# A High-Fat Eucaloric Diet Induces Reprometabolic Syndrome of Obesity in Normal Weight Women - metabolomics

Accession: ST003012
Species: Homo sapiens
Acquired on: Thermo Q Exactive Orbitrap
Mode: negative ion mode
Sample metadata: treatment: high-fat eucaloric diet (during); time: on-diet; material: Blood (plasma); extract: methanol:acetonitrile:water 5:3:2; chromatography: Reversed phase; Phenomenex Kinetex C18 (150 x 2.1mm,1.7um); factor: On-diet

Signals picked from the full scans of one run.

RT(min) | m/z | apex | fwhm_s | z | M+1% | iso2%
1.10 | 66.008 | 2.7e4 | 31 | - | - | -
1.10 | 142.982 | 2.6e4 | 22 | - | - | -
1.10 | 80.024 | 2.5e4 | 40 | - | - | -
1.10 | 197.903 | 2.5e4 | 26 | - | - | -
1.10 | 157.005 | 2.3e4 | 38 | - | - | -
1.10 | 113.071 | 2.2e4 | 14 | - | - | -
1.10 | 239.871 | 2.0e4 | 42 | - | - | -
1.10 | 136.014 | 2.0e4 | 38 | - | - | -
1.10 | 94.040 | 1.9e4 | 20 | - | - | -
1.10 | 171.040 | 1.9e4 | 32 | - | - | -
1.10 | 104.017 | 1.8e4 | 41 | - | - | -
1.10 | 92.032 | 1.6e4 | 44 | - | - | -
1.10 | 189.078 | 1.6e4 | 18 | - | - | -
1.10 | 206.944 | 1.6e4 | 38 | - | - | -
1.10 | 123.030 | 1.6e4 | 39 | - | - | -
1.10 | 177.077 | 1.5e4 | 25 | - | - | -
1.10 | 159.067 | 1.3e4 | 27 | - | - | -
1.10 | 214.072 | 1.3e4 | 11 | - | - | -
1.10 | 144.040 | 1.3e4 | 39 | - | - | -
1.10 | 129.066 | 1.3e4 | 11 | - | - | -
1.10 | 210.931 | 1.3e4 | 3 | - | - | -
1.10 | 79.956 | 1.3e4 | 17 | - | - | -
1.10 | 307.908 | 1.2e4 | 5 | - | - | -
1.10 | 192.077 | 1.2e4 | 22 | - | - | -
1.10 | 158.056 | 1.2e4 | 31 | - | - | -
1.10 | 125.071 | 1.1e4 | 12 | - | - | -
1.10 | 171.066 | 1.1e4 | 16 | - | - | -
1.10 | 187.062 | 1.1e4 | 29 | - | - | -
1.10 | 155.007 | 1.1e4 | 19 | - | - | -
1.10 | 135.044 | 1.1e4 | 27 | - | - | -
1.10 | 125.054 | 1.1e4 | 10 | - | - | -
1.10 | 180.077 | 1.1e4 | 8 | - | - | -
1.11 | 156.998 | 5.2e4 | 50 | - | - | -
1.11 | 220.960 | 3.8e4 | 41 | - | - | -
1.11 | 156.004 | 3.7e4 | 49 | - | - | -
1.11 | 238.870 | 3.6e4 | 46 | - | - | -
1.11 | 236.971 | 2.7e4 | 46 | - | - | -
1.11 | 99.027 | 2.3e4 | 23 | - | - | -
1.11 | 147.044 | 2.1e4 | 12 | - | - | -
1.11 | 232.059 | 2.1e4 | 13 | - | - | -
